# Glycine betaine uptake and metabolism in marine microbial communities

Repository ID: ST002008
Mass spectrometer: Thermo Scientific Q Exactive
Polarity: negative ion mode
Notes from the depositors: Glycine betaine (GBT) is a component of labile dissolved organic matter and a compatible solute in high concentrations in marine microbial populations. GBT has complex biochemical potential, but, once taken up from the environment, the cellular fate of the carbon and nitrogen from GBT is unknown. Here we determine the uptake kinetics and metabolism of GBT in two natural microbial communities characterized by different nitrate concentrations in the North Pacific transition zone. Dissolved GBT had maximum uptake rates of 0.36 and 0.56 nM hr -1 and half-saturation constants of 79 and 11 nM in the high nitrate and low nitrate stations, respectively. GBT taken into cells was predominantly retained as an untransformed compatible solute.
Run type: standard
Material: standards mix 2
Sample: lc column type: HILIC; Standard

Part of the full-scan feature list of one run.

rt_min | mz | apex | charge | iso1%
14.14 | 61.9952 | 1.2e7 | - | -
14.14 | 98.9631 | 5.4e6 | - | -
14.14 | 216.8966 | 3.6e6 | - | -
14.15 | 79.9561 | 2.7e6 | - | -
14.15 | 60.0080 | 1.8e6 | - | -
14.15 | 176.9162 | 1.1e6 | - | -
14.17 | 194.9270 | 1.2e8 | 1 | 0
14.17 | 314.8647 | 6.7e6 | - | -
14.17 | 97.9583 | 5.9e6 | - | -
14.17 | 330.8422 | 1.2e6 | - | -
14.19 | 96.9589 | 6.7e8 | 1 | 0
14.19 | 60.9879 | 7.3e6 | - | -
14.19 | 216.9091 | 2.7e6 | - | -
14.19 | 195.9265 | 1.9e6 | - | -
14.19 | 316.8611 | 1.7e6 | 1 | 9
14.20 | 232.8744 | 8.5e5 | - | -
14.22 | 315.8651 | 1.0e6 | - | -
14.23 | 61.0169 | 9.6e5 | - | -
14.26 | 83.0239 | 2.0e6 | - | -
14.26 | 118.9410 | 1.5e6 | - | -
14.28 | 136.9391 | 4.7e6 | 1 | 17
14.28 | 88.9869 | 1.3e6 | - | -
14.28 | 152.9168 | 1.2e6 | - | -
14.29 | 61.1145 | 8.9e5 | - | -
14.31 | 60.9825 | 9.7e5 | - | -
14.33 | 80.9640 | 8.5e5 | - | -
14.34 | 212.0748 | 2.5e7 | - | -
14.34 | 689.0887 | 1.2e6 | 1 | 28
14.34 | 344.0405 | 1.1e6 | - | -
14.36 | 61.0170 | 9.3e5 | - | -
14.39 | 109.0396 | 3.3e6 | 1 | 5
14.39 | 83.0239 | 2.9e6 | - | -
14.39 | 91.0290 | 1.9e6 | - | -
14.39 | 65.0133 | 1.3e6 | - | -
14.39 | 68.0130 | 1.3e6 | - | -
14.39 | 82.0287 | 1.1e6 | - | -
14.39 | 148.0508 | 1.1e6 | - | -
14.39 | 136.0507 | 9.5e5 | - | -
14.39 | 92.0242 | 8.8e5 | - | -
14.40 | 166.9649 | 1.3e7 | 1 | 3
14.40 | 94.9797 | 5.7e6 | - | -
14.42 | 101.0233 | 2.9e6 | - | -
14.42 | 61.0006 | 1.6e6 | - | -
14.48 | 60.9826 | 1.0e6 | - | -
14.58 | 131.0354 | 1.0e6 | - | -
14.58 | 118.0400 | 8.6e5 | - | -
14.62 | 106.0400 | 1.0e7 | 1 | 7
14.62 | 107.0352 | 3.9e6 | 1 | 4
14.62 | 145.0511 | 1.8e6 | - | -
14.62 | 163.0618 | 9.7e5 | - | -
14.62 | 121.0509 | 9.1e5 | - | -
14.62 | 68.0130 | 8.8e5 | - | -
14.64 | 132.0558 | 2.0e6 | - | -
14.64 | 60.9830 | 1.3e6 | - | -
14.67 | 60.9879 | 5.9e6 | - | -
14.67 | 61.0010 | 1.1e6 | - | -
14.84 | 60.9832 | 1.4e6 | - | -
14.90 | 60.9830 | 1.4e6 | - | -
14.95 | 90.9702 | 2.0e6 | - | -
14.96 | 132.9834 | 9.3e5 | - | -
15.03 | 61.0007 | 1.3e6 | - | -
15.06 | 106.0400 | 5.5e6 | 1 | 5
15.06 | 107.0352 | 1.7e6 | - | -
15.06 | 83.0239 | 1.2e6 | - | -
15.10 | 65.0133 | 1.2e6 | - | -
15.15 | 90.9702 | 1.9e6 | - | -
15.26 | 83.0239 | 1.8e6 | - | -
15.27 | 109.0396 | 1.8e6 | 1 | 9
15.29 | 91.0290 | 9.1e5 | - | -
15.33 | 106.0400 | 6.6e6 | - | -
15.33 | 107.0352 | 2.7e6 | - | -
15.33 | 101.0233 | 2.5e6 | - | -
15.33 | 132.0557 | 1.6e6 | - | -
15.33 | 65.0133 | 1.2e6 | - | -
15.33 | 145.0511 | 1.1e6 | - | -
15.35 | 60.9830 | 1.5e6 | - | -
15.43 | 90.9702 | 1.9e6 | - | -
15.47 | 60.9830 | 1.5e6 | - | -
15.52 | 90.9702 | 1.9e6 | - | -
15.55 | 116.9275 | 1.1e6 | - | -
15.60 | 60.9832 | 1.4e6 | - | -
15.61 | 106.0400 | 4.5e6 | - | -
15.61 | 107.0352 | 1.8e6 | - | -
15.61 | 109.0397 | 1.4e6 | - | -
15.61 | 83.0239 | 1.0e6 | - | -
15.61 | 145.0511 | 9.3e5 | - | -
15.70 | 90.9702 | 1.7e6 | - | -
15.70 | 61.0005 | 1.6e6 | - | -
15.72 | 60.9879 | 6.6e6 | - | -
15.72 | 116.9275 | 1.2e6 | - | -
15.78 | 90.9702 | 1.9e6 | - | -
15.80 | 135.9442 | 1.1e6 | - | -
15.90 | 107.0352 | 2.2e6 | - | -
15.90 | 132.0558 | 1.2e6 | - | -
15.98 | 61.0003 | 1.5e6 | - | -
16.04 | 60.9837 | 1.4e6 | - | -
16.04 | 61.0007 | 1.4e6 | - | -
16.09 | 106.0400 | 5.2e6 | 1 | 6
16.09 | 83.0239 | 1.9e6 | - | -
16.09 | 109.0397 | 1.5e6 | - | -
16.09 | 65.0133 | 1.0e6 | - | -
16.12 | 60.9958 | 6.8e6 | - | -
16.12 | 60.9828 | 1.5e6 | - | -
16.33 | 101.0233 | 2.6e6 | - | -
16.35 | 106.0400 | 5.8e6 | 1 | 5
16.35 | 107.0352 | 2.3e6 | - | -
16.35 | 83.0239 | 1.8e6 | - | -
16.35 | 132.0558 | 1.3e6 | - | -
16.36 | 132.9834 | 1.1e6 | - | -
16.50 | 106.0400 | 5.7e6 | - | -
16.50 | 91.0290 | 1.0e6 | - | -
16.52 | 61.0168 | 9.0e5 | - | -
16.55 | 60.9831 | 1.5e6 | - | -
16.56 | 145.0511 | 8.9e5 | - | -
16.61 | 60.9832 | 1.6e6 | - | -
16.73 | 60.9832 | 1.4e6 | - | -
16.82 | 60.9831 | 1.4e6 | - | -
16.99 | 61.0004 | 1.6e6 | - | -
17.02 | 61.0012 | 1.1e6 | - | -
17.02 | 61.0170 | 9.4e5 | - | -
17.05 | 60.9831 | 1.5e6 | - | -
17.08 | 101.0233 | 1.8e6 | - | -
17.15 | 60.9829 | 1.3e6 | - | -
17.18 | 94.9919 | 1.9e6 | - | -
17.22 | 74.9926 | 4.6e6 | - | -
17.22 | 90.9702 | 2.3e6 | - | -
17.22 | 61.0011 | 1.2e6 | - | -
17.24 | 60.9879 | 6.9e6 | - | -
17.27 | 60.9829 | 1.3e6 | - | -
17.35 | 135.9442 | 1.3e6 | - | -
17.36 | 60.9832 | 1.5e6 | - | -
17.36 | 61.0169 | 8.5e5 | - | -
17.39 | 60.9957 | 7.0e6 | - | -
17.48 | 106.0399 | 5.2e6 | - | -
17.48 | 107.0352 | 2.2e6 | - | -
17.48 | 109.0396 | 1.3e6 | - | -
17.56 | 61.0024 | 9.0e5 | - | -
17.58 | 60.9830 | 1.3e6 | - | -
17.61 | 60.9828 | 1.3e6 | - | -
17.69 | 94.9919 | 2.2e6 | - | -
17.72 | 106.0400 | 3.0e6 | - | -
17.75 | 61.0003 | 1.4e6 | - | -
17.82 | 106.0400 | 5.3e6 | - | -
17.82 | 83.0239 | 1.9e6 | - | -
17.82 | 145.0511 | 1.0e6 | - | -
17.90 | 60.9828 | 1.4e6 | - | -
17.95 | 94.9919 | 2.6e6 | - | -
18.05 | 90.9702 | 2.2e6 | - | -
18.07 | 61.0005 | 1.6e6 | - | -
18.07 | 135.9442 | 1.5e6 | - | -
18.12 | 60.9835 | 1.5e6 | - | -
18.13 | 61.0010 | 1.4e6 | - | -
18.13 | 132.9834 | 9.7e5 | - | -
18.16 | 94.9919 | 2.6e6 | - | -
18.21 | 60.9829 | 1.4e6 | - | -
18.29 | 61.0015 | 1.2e6 | - | -
18.29 | 60.9815 | 1.1e6 | - | -
18.35 | 101.0233 | 2.1e6 | - | -
18.35 | 61.0005 | 1.6e6 | - | -
18.49 | 107.0352 | 3.2e6 | - | -
18.49 | 132.0558 | 1.8e6 | - | -
18.49 | 145.0511 | 1.2e6 | - | -
18.49 | 131.0354 | 9.5e5 | - | -
18.52 | 60.9830 | 1.6e6 | - | -
18.55 | 90.9702 | 2.2e6 | - | -
18.56 | 101.0233 | 1.8e6 | - | -
18.58 | 60.9879 | 6.8e6 | - | -
18.58 | 60.9831 | 1.4e6 | - | -
18.61 | 132.0558 | 1.6e6 | - | -
18.61 | 145.0511 | 9.4e5 | - | -
18.62 | 60.9826 | 1.4e6 | - | -
18.78 | 61.0005 | 1.4e6 | - | -
18.86 | 83.0239 | 1.8e6 | - | -
18.90 | 109.0397 | 2.1e6 | - | -
18.90 | 60.9830 | 1.6e6 | - | -
18.92 | 107.0352 | 2.3e6 | - | -
18.92 | 145.0511 | 9.6e5 | - | -
18.92 | 91.0290 | 8.9e5 | - | -
18.98 | 60.9829 | 1.6e6 | - | -
19.03 | 61.0004 | 1.5e6 | - | -
19.12 | 60.9958 | 6.6e6 | - | -
19.18 | 60.9880 | 6.5e6 | - | -
19.20 | 60.9831 | 1.6e6 | - | -
19.23 | 145.0511 | 1.2e6 | - | -
19.23 | 148.0507 | 9.4e5 | - | -
19.23 | 68.0130 | 9.3e5 | - | -
19.23 | 65.0133 | 9.1e5 | - | -
19.24 | 61.0005 | 1.6e6 | - | -
19.27 | 60.9829 | 1.4e6 | - | -
19.38 | 65.0133 | 9.4e5 | - | -
19.40 | 60.9830 | 1.5e6 | - | -
19.49 | 90.9702 | 2.0e6 | - | -
19.49 | 61.0006 | 1.4e6 | - | -
19.58 | 106.0400 | 6.1e6 | 1 | 6
19.58 | 107.0352 | 2.4e6 | - | -
19.58 | 83.0239 | 2.3e6 | - | -
19.58 | 109.0396 | 2.1e6 | 1 | 5
19.58 | 68.0130 | 9.7e5 | - | -
19.58 | 145.0511 | 9.6e5 | - | -
19.58 | 92.0243 | 8.6e5 | - | -
